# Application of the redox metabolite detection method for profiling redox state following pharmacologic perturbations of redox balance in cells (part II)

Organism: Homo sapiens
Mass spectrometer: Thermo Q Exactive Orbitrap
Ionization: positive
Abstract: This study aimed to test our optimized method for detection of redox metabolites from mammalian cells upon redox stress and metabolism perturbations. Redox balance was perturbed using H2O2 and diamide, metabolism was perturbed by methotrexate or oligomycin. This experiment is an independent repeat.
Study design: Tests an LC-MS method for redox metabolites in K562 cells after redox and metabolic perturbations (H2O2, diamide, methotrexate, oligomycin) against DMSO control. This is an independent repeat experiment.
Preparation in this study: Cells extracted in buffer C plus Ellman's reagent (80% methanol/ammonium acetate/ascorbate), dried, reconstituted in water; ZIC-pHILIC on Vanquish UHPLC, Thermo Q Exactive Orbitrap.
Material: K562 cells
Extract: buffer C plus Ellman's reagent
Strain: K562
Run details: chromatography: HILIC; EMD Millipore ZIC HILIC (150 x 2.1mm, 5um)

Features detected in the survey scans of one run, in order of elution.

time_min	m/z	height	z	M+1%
19.05	685.827	5.1e5	-	-
19.05	234.929	5.1e5	-	-
19.05	382.878	4.5e5	-	-
19.05	870.700	4.2e5	-	-
19.05	274.897	4.1e5	-	-
19.05	455.863	3.9e5	-	-
19.05	875.773	3.5e5	-	-
19.05	811.800	2.9e5	-	-
19.05	637.794	2.9e5	-	-
19.05	910.719	2.8e5	-	-
19.05	572.819	2.6e5	-	-
19.05	464.856	2.5e5	-	-
19.05	593.805	2.4e5	-	-
19.05	700.764	2.2e5	-	-
19.05	157.083	2.2e5	-	-
19.05	487.867	2.0e5	-	-
19.05	128.969	1.9e5	-	-
19.05	128.964	1.9e5	-	-
19.05	128.935	1.6e5	-	-
19.05	540.347	1.6e5	-	-
19.05	102.974	1.6e5	-	-
19.05	635.319	1.1e5	2	94
19.05	184.073	1.0e5	-	-
19.05	845.273	1.0e5	-	-
19.05	75.200	7.3e4	-	-
19.05	72.757	6.7e4	-	-
19.09	128.948	1.0e6	-	-
19.09	740.783	4.8e5	-	-
19.09	234.907	4.5e5	-	-
19.09	950.736	3.8e5	-	-
19.09	166.975	3.0e5	-	-
19.09	837.723	2.4e5	-	-
19.09	426.867	2.2e5	-	-
19.09	234.901	2.1e5	-	-
19.09	582.272	1.5e5	-	-
19.09	613.337	1.4e5	-	-
19.09	700.794	1.3e5	-	-
19.09	859.708	1.2e5	-	-
19.12	128.914	2.7e5	-	-
19.12	484.894	1.5e5	-	-
19.12	374.856	1.1e5	-	-
19.12	298.921	7.2e4	-	-
19.16	128.963	1.8e5	-	-
19.16	252.024	1.6e5	-	-
19.16	266.896	1.0e5	-	-
19.16	307.895	1.0e5	-	-
19.16	425.286	1.0e5	-	-
19.16	378.878	6.5e4	-	-
19.19	128.959	1.0e6	-	-
19.19	729.244	3.1e5	1	35
19.19	707.261	1.6e5	-	-
19.19	268.893	1.5e5	-	-
19.19	186.911	1.2e5	-	-
19.19	186.944	1.1e5	-	-
19.19	286.927	1.0e5	-	-
19.19	261.120	9.4e4	-	-
19.19	292.907	5.5e4	-	-
19.19	250.187	5.3e4	-	-
19.19	117.091	4.7e4	-	-
19.23	685.280	4.1e5	1	30
19.23	202.921	1.7e5	-	-
19.23	140.971	1.6e5	-	-
19.23	365.125	1.4e5	-	-
19.23	164.930	1.4e5	-	-
19.23	226.904	1.3e5	-	-
19.23	226.936	7.7e4	-	-
19.27	180.964	1.4e5	-	-
19.27	376.116	6.4e4	-	-
19.27	132.065	5.0e4	-	-
19.30	343.645	1.5e5	-	-
19.37	709.933	5.9e4	-	-
19.37	146.159	5.8e4	-	-
19.37	484.843	4.8e4	-	-
19.41	343.144	5.0e5	-	-
19.41	538.163	5.0e4	-	-
19.45	356.855	4.9e5	-	-
19.45	396.847	4.5e5	-	-
19.45	462.819	3.4e5	-	-
19.45	568.783	2.4e5	-	-
19.45	502.812	2.0e5	-	-
19.45	418.855	1.2e5	-	-
19.45	237.195	5.6e4	-	-
19.45	97.991	5.6e4	-	-
19.45	146.171	5.3e4	-	-
19.48	250.891	1.0e6	-	-
19.48	290.883	8.8e5	-	-
19.48	184.920	4.9e5	-	-
19.48	372.829	3.5e5	-	-
19.48	339.263	2.3e5	1	17
19.48	334.873	1.7e5	-	-
19.48	84.911	9.9e4	-	-
19.48	224.912	9.9e4	-	-
19.48	313.175	5.3e4	-	-
19.48	284.196	4.8e4	-	-
19.48	86.909	4.7e4	-	-
19.52	266.865	9.5e5	-	-
19.52	306.857	6.0e5	-	-
19.52	388.803	2.9e5	-	-
19.52	268.863	1.2e5	-	-
19.52	146.159	5.1e4	-	-
19.52	120.055	5.0e4	-	-
19.56	200.894	5.8e5	-	-
19.56	322.831	4.8e5	-	-
19.56	404.777	2.3e5	-	-
19.56	444.769	1.9e5	-	-
19.56	366.821	1.3e5	-	-
19.56	202.892	6.8e4	-	-
19.56	648.654	5.5e4	-	-
19.56	239.148	4.9e4	-	-
19.59	282.839	9.8e5	-	-
19.59	78.956	5.5e5	-	-
19.59	338.805	4.4e5	-	-
19.59	420.751	2.3e5	-	-
19.59	382.795	2.1e5	-	-
19.59	284.837	2.1e5	-	-
19.59	482.751	1.4e5	-	-
19.59	476.717	1.4e5	-	-
19.59	542.689	1.3e5	-	-
19.59	340.803	1.2e5	-	-
19.59	520.708	1.2e5	-	-
19.59	422.749	1.0e5	-	-
19.59	384.793	8.0e4	-	-
19.59	478.715	7.4e4	-	-
19.59	644.707	7.2e4	-	-
19.59	606.751	7.0e4	-	-
19.59	444.795	6.9e4	-	-
19.59	344.839	6.8e4	-	-
19.59	80.954	5.4e4	-	-
19.59	287.221	4.9e4	-	-
19.59	125.090	4.7e4	-	-
19.63	558.663	1.0e5	-	-
19.63	620.663	6.2e4	-	-
19.63	782.618	5.9e4	-	-
19.63	682.661	5.4e4	-	-
19.67	218.865	2.7e5	-	-
19.67	538.680	9.2e4	-	-
19.67	624.723	7.9e4	-	-
19.67	302.809	6.5e4	-	-
19.67	164.897	6.3e4	-	-
19.67	322.857	5.5e4	-	-
19.67	560.661	5.2e4	-	-
19.70	176.883	2.7e5	-	-
19.70	360.813	2.6e5	-	-
19.70	252.048	1.7e5	-	-
19.70	598.681	1.5e5	-	-
19.70	574.636	1.4e5	-	-
19.70	798.592	1.2e5	-	-
19.70	500.723	1.2e5	-	-
19.70	698.636	1.0e5	-	-
19.70	576.635	9.1e4	-	-
19.70	800.591	9.1e4	-	-
19.70	562.724	8.4e4	-	-
19.70	600.679	6.6e4	-	-
19.70	176.937	5.6e4	-	-
19.70	288.006	5.3e4	-	-
19.74	354.779	8.0e5	-	-
19.74	398.769	4.9e5	-	-
19.74	436.725	3.6e5	-	-
19.74	260.857	2.9e5	-	-
19.74	356.777	2.8e5	-	-
19.74	560.725	2.2e5	-	-
19.74	400.767	1.8e5	-	-
19.74	622.725	1.8e5	-	-
19.74	492.691	1.4e5	-	-
19.74	176.865	1.4e5	-	-
19.74	636.637	1.0e5	-	-
19.74	250.843	1.0e5	-	-
19.74	140.917	1.0e5	-	-
19.74	700.635	7.9e4	-	-
19.74	638.636	7.8e4	-	-
19.74	362.811	6.9e4	-	-
19.74	707.622	6.8e4	-	-
19.74	176.861	6.2e4	-	-
19.74	238.875	5.7e4	-	-
19.74	250.807	5.4e4	-	-
19.74	203.183	5.3e4	-	-
19.77	476.743	7.9e5	-	-
19.77	180.871	7.6e5	-	-
19.77	514.699	6.7e5	1	13
19.77	576.699	6.2e5	1	9
19.77	332.161	6.0e5	1	23
19.77	452.699	5.8e5	-	-
19.77	638.699	5.2e5	-	-
19.77	138.919	4.6e5	-	-
19.77	243.980	4.5e5	-	-
19.77	676.654	4.2e5	1	13
19.77	614.654	4.2e5	1	18
19.77	338.831	3.8e5	-	-
19.77	478.741	3.3e5	-	-
19.77	454.697	3.0e5	-	-
19.77	318.783	2.9e5	-	-
19.77	640.697	2.7e5	-	-
19.77	498.725	2.6e5	-	-
19.77	438.787	2.3e5	-	-
19.77	590.610	2.3e5	-	-
19.77	460.769	2.3e5	-	-
19.77	714.610	2.2e5	-	-
19.77	652.610	2.1e5	1	25
19.77	198.923	2.0e5	-	-
19.77	536.682	1.7e5	-	-
19.77	438.723	1.7e5	-	-
19.77	752.566	1.6e5	-	-
19.77	716.609	1.5e5	-	-
19.77	538.744	1.5e5	-	-
19.77	754.564	1.4e5	-	-
19.77	660.681	1.4e5	-	-
19.77	592.609	1.3e5	-	-
19.77	194.877	1.3e5	-	-
19.77	418.739	1.2e5	-	-
19.77	440.785	1.1e5	-	-
19.77	736.592	1.0e5	-	-
19.77	462.767	9.8e4	-	-
19.77	914.524	8.9e4	-	-
19.77	738.653	8.8e4	-	-
19.77	876.568	8.7e4	-	-
19.77	674.590	8.3e4	-	-
19.77	680.652	8.3e4	-	-
19.77	280.827	8.2e4	-	-
19.77	332.788	8.1e4	-	-
19.77	518.697	7.6e4	-	-
19.77	662.679	7.5e4	-	-
19.77	178.865	7.4e4	-	-
19.77	245.978	7.3e4	-	-
19.77	178.867	7.3e4	-	-
19.77	792.520	7.2e4	-	-
19.77	898.548	7.0e4	-	-
19.77	540.742	6.9e4	-	-
19.77	580.696	6.8e4	-	-
19.77	98.926	6.8e4	-	-
19.77	690.565	6.7e4	-	-
19.77	738.591	6.6e4	-	-
19.77	262.855	6.6e4	-	-
19.77	692.564	6.6e4	-	-
19.77	556.651	5.9e4	-	-
19.77	780.610	5.8e4	-	-
19.77	740.653	5.8e4	-	-
19.77	954.474	5.7e4	-	-
19.77	697.630	5.7e4	-	-
19.77	788.601	5.7e4	-	-
19.77	838.544	5.5e4	-	-
19.77	818.565	5.3e4	-	-
19.77	545.667	5.1e4	-	-
19.77	421.173	4.8e4	-	-
19.81	552.656	3.1e5	1	21
19.81	508.665	2.1e5	-	-
19.81	814.567	2.0e5	1	23
19.81	374.749	1.2e5	-	-
19.81	510.663	1.2e5	-	-
19.81	852.522	1.2e5	-	-
19.81	340.829	1.2e5	-	-
19.81	760.636	1.1e5	-	-
19.81	534.676	1.0e5	-	-
19.81	854.521	1.0e5	-	-
19.81	494.689	9.9e4	-	-
19.81	236.837	9.7e4	-	-
19.81	380.783	9.3e4	-	-
19.81	180.877	8.6e4	-	-
19.81	212.851	7.4e4	-	-
19.81	642.696	7.1e4	-	-
19.81	790.522	7.0e4	-	-
19.81	878.566	6.3e4	-	-
19.81	718.608	6.2e4	-	-
19.81	336.810	6.1e4	-	-
19.81	900.546	5.7e4	-	-
19.81	684.609	5.5e4	-	-
19.81	765.587	5.4e4	-	-
19.81	456.695	5.3e4	-	-
19.81	784.565	5.2e4	-	-
19.81	952.476	5.1e4	-	-
19.81	596.676	5.0e4	-	-
19.81	723.235	5.0e4	-	-
19.85	776.610	2.2e5	1	16
19.85	232.040	1.4e5	-	-
19.85	665.631	7.7e4	-	-
19.85	618.651	7.6e4	-	-
19.85	646.654	7.4e4	1	59
19.85	176.862	6.9e4	-	-
19.85	533.678	6.9e4	-	-
19.85	836.547	6.9e4	-	-
19.85	234.865	6.3e4	-	-
19.85	176.939	5.9e4	-	-
19.85	607.667	5.4e4	-	-
19.85	174.896	5.3e4	-	-
19.88	176.884	2.3e5	-	-
19.88	277.094	1.7e5	-	-
19.88	254.864	1.1e5	-	-
19.88	172.919	9.8e4	-	-
19.88	916.521	7.6e4	-	-
19.88	198.898	5.4e4	-	-
19.92	715.610	7.4e4	-	-
19.92	696.631	6.5e4	-	-
19.92	695.632	6.0e4	-	-
19.92	645.654	5.2e4	-	-
19.92	687.645	4.7e4	-	-
19.99	222.108	6.1e4	-	-
20.03	637.667	6.3e4	-	-
20.03	757.600	5.3e4	-	-
20.03	838.546	5.0e4	-	-
20.14	558.663	9.4e4	-	-
20.17	476.718	7.5e4	-	-
20.17	644.707	5.1e4	-	-
20.17	454.725	5.0e4	-	-
20.21	420.751	1.4e5	-	-
20.21	482.751	6.9e4	-	-
20.21	544.752	5.4e4	-	-
20.21	422.749	5.2e4	-	-
20.25	338.805	2.5e5	-	-
20.25	382.795	9.8e4	-	-
20.25	340.803	6.7e4	-	-
20.25	582.707	4.8e4	-	-
20.28	282.839	4.5e5	-	-
20.28	200.894	2.0e5	-	-
20.28	284.837	8.5e4	-	-
20.28	234.833	6.5e4	-	-
20.28	542.690	6.3e4	-	-
20.28	316.814	6.2e4	-	-
20.28	526.715	5.2e4	-	-
20.28	356.806	4.9e4	-	-
20.28	460.744	4.7e4	-	-
20.32	404.777	9.5e4	-	-
20.32	196.878	7.9e4	-	-
20.32	238.890	7.2e4	-	-
20.32	710.075	6.1e4	-	-
20.32	444.769	5.8e4	-	-
20.32	212.911	5.6e4	-	-
20.36	234.869	9.2e4	-	-
20.36	709.933	8.0e4	-	-
20.36	274.825	5.2e4	-	-
20.36	422.777	4.9e4	-	-
20.36	218.891	4.8e4	-	-
20.39	322.831	1.7e5	-	-
20.39	388.803	7.5e4	-	-
20.39	268.863	4.9e4	-	-
20.43	266.865	2.6e5	-	-
20.43	306.857	1.2e5	-	-
20.43	300.840	6.3e4	-	-
20.43	218.859	5.8e4	3	50
20.47	258.852	4.9e4	-	-
20.50	129.138	9.5e5	-	-
20.50	202.917	6.7e4	-	-
20.50	372.829	5.5e4	-	-
20.50	146.159	5.3e4	-	-
20.54	709.789	4.7e4	-	-
20.61	128.953	5.6e5	-	-
20.65	146.159	5.5e4	-	-
20.69	710.219	5.0e4	-	-
